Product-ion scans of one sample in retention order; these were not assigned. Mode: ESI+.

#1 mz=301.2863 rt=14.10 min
strong (>30%): 301.286
weak (<5%): 55.052 57.070 135.114 144.983 152.119 240.232 240.906 256.151 265.185 268.920 269.111 269.157 270.007 270.060 283.062 283.114 283.194 285.080

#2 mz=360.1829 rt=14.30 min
strong (>30%): 83.083 105.030 111.081 124.080 147.080 159.080 160.990 208.998 214.917 216.134 222.187 224.910 229.055 270.991 275.201 279.155 281.946 284.224 295.985 296.916 302.689 309.963 310.070 310.186 310.882 310.918 352.980
medium (5-30%): 150.953 214.933 258.127 278.201 279.191 283.814 324.233

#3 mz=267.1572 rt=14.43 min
strong (>30%): 105.070 107.048 109.101 185.035 186.885 202.946 235.158 249.135
medium (5-30%): 98.985 137.097 150.955 186.921 196.184 202.796 202.974 216.973 217.929 221.029 246.818 250.225 267.156
weak (<5%): 107.088 249.187

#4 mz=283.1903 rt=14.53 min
strong (>30%): 57.068 84.959 90.976 139.076 139.118 176.984 182.935 183.902 217.139 218.971 233.154 234.844 251.161 265.214 283.189
medium (5-30%): 84.985 88.978 111.043 123.117 205.128 218.921 218.998 229.735 233.225 237.131 239.111 265.175

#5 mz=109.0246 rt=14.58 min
strong (>30%): 79.013 109.025
medium (5-30%): 76.927
weak (<5%): 84.959

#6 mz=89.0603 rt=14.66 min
strong (>30%): 60.985 89.060
medium (5-30%): 57.070 59.006 70.997 86.954
weak (<5%): 59.040 71.042

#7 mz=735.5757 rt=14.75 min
strong (>30%): 735.574
medium (5-30%): 184.075
weak (<5%): 73.067 89.060 130.009 232.129 243.154 267.182 309.187 524.605 529.320 544.989 547.324 602.707 603.375 632.043 654.239 684.169 691.261 697.070 709.475 723.023 723.964 724.812 727.188 729.462 731.379 732.940

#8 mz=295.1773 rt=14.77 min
strong (>30%): 295.175
medium (5-30%): 102.068 135.114 207.787 236.147 237.003 262.938 279.815 287.010
weak (<5%): 89.060 135.135 193.952 205.070 207.844 207.875 244.856 259.154 263.003 263.119 263.970 277.201 287.071

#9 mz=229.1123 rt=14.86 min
strong (>30%): 197.086 229.112
medium (5-30%): 55.056 81.074 196.925 213.074
weak (<5%): 196.165

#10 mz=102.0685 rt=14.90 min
strong (>30%): 58.041 69.984 73.029
medium (5-30%): 68.982 70.977
weak (<5%): 54.987

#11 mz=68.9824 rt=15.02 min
strong (>30%): 68.981 69.033 69.070
medium (5-30%): 68.952
weak (<5%): 69.113 69.215

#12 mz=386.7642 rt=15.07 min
strong (>30%): 191.144 295.196
medium (5-30%): 86.096 135.081 192.146 296.197

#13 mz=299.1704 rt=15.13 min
strong (>30%): 183.093 211.086
medium (5-30%): 83.088 210.082 252.123 253.134
weak (<5%): 93.057 123.117 145.101 262.932 270.135

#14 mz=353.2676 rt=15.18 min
strong (>30%): 81.070 353.266
medium (5-30%): 67.054 95.088 125.061 147.078 149.096 161.098 162.065 181.121 209.046 209.155 212.243 218.124 225.144 235.893 271.207 272.983 280.158 285.147 293.201 302.800 305.022 307.161 307.309 309.222 317.140 317.201 321.252
weak (<5%): 165.012 177.123 235.913 237.167 242.860 302.987 335.180

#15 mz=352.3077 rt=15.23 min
strong (>30%): 352.307
medium (5-30%): 289.216
weak (<5%): 220.005 254.007 263.069 289.944 307.247 317.206 317.906 320.072 320.151 321.136 321.211 334.057 334.188 334.894 334.989 335.188 346.182

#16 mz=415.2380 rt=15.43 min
strong (>30%): 295.196 351.130
medium (5-30%): 55.052 115.076 131.005 146.956 275.032 325.201 351.219 355.205 369.231
weak (<5%): 112.990 175.059 223.968 286.980 287.163 296.196 352.234 357.148 415.235

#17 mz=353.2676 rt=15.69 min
strong (>30%): 123.012 353.266
medium (5-30%): 121.097 149.095 150.133 165.012 205.084 239.099 263.938 269.108 269.126 271.912 275.239 287.002 289.134 307.913 309.146 335.194 335.219
weak (<5%): 133.058 167.999 205.114 293.934

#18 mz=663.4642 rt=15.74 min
strong (>30%): 495.266 551.330 607.391
medium (5-30%): 57.068 73.030 79.014 89.057 102.068 118.096 133.083 184.077 251.042 261.044 265.129 266.200 270.143 321.125 327.082 335.124 350.242 383.133 386.204 396.388 397.099 397.418 423.249 428.090 439.202 439.243 451.381 478.327 497.383 549.190 552.329 608.401 630.922

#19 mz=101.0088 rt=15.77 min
strong (>30%): 68.982
medium (5-30%): 55.003 59.030 96.988
weak (<5%): 57.017 59.049

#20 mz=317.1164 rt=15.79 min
strong (>30%): 57.069 73.046 120.067 135.114 137.136 267.133 276.913 284.940 299.166
medium (5-30%): 109.067 133.066 139.004 149.111 175.154 178.212 183.103 255.214 272.969
weak (<5%): 252.872 267.181

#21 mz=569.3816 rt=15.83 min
strong (>30%): 291.230
medium (5-30%): 103.077 124.084 158.044 291.192 292.238 301.144 395.246
weak (<5%): 291.159 297.144 302.134 335.131 409.164 450.302 469.324 478.333 489.316 504.851

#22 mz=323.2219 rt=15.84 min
strong (>30%): 323.220
medium (5-30%): 279.160 291.193
weak (<5%): 75.043 137.056 149.021 167.106 205.083 263.040 290.927 290.962 291.075 291.128 291.893 305.207

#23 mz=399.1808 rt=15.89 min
strong (>30%): 86.094 95.086 162.949 200.201 239.168 268.966 295.197 319.201 320.201 321.219 335.151 343.188 381.350 399.181
medium (5-30%): 187.224 192.969 247.801 296.193 311.329 317.140 320.315 341.130 366.813 367.187 367.215
weak (<5%): 224.108

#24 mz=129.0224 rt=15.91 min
strong (>30%): 68.997 97.005
medium (5-30%): 56.919 76.997 79.012 83.008 89.016 97.120 115.012

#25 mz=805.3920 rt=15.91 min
strong (>30%): 453.146 643.302
medium (5-30%): 59.050 133.089 184.076 283.090 325.099 357.156 399.171 445.177 467.162 495.153 527.214 537.170 569.227 583.245 611.243 657.315 685.311
weak (<5%): 64.972 111.118 136.075 297.102 309.023 339.184 351.074 393.079 425.139 454.136 541.231 574.487 579.941 625.290 644.304 782.558 795.672

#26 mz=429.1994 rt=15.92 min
strong (>30%): 261.006 317.074 373.135
medium (5-30%): 127.145 131.106 156.999 171.014 180.999 196.996 199.004 209.065 211.047 224.990 227.077 253.056 255.070 257.052 265.130 271.059 281.053 283.140 306.023 318.081 365.144 374.139 381.244 429.196
weak (<5%): 229.054 262.011 267.109 281.128 311.133 314.111 327.132 351.128 411.384

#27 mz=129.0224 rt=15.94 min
strong (>30%): 68.997 97.005
medium (5-30%): 71.051
weak (<5%): 69.036

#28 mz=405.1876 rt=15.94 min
strong (>30%): 150.974 190.993 218.990 247.053 303.118
medium (5-30%): 58.073 71.086 121.063 129.020 131.005 165.013 174.999 176.982 185.079 194.989 202.169 210.241 216.061 229.072 231.060 236.997 237.993 265.062 275.049 277.009 279.227 289.103 293.064 296.225 299.191 303.218 331.028 355.032 373.847
weak (<5%): 249.182 304.160

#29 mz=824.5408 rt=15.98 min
strong (>30%): 824.539
weak (<5%): 81.068 146.979 698.470 756.554 756.931 758.860 771.360 792.041 792.523 798.322 801.231 801.841 814.486 814.972

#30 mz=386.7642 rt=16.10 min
strong (>30%): 295.195
medium (5-30%): 86.096 296.200
weak (<5%): 57.069 87.103 293.179

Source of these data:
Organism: Mus musculus
MS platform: 6545 Q-TOF LC/MS
This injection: extract: chloroform-methanol-water (1:3:1); material: bronchoalveolar lavage fluid; latitude and longitude as deposited: 40.00 N, 83.02 W; treatment: ARDS, sham treatment; health: ARDS
Data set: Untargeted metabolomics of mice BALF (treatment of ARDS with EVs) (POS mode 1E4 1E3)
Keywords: BALF, Mouse, ARDS, lung inflammation, Extracellular vesicles
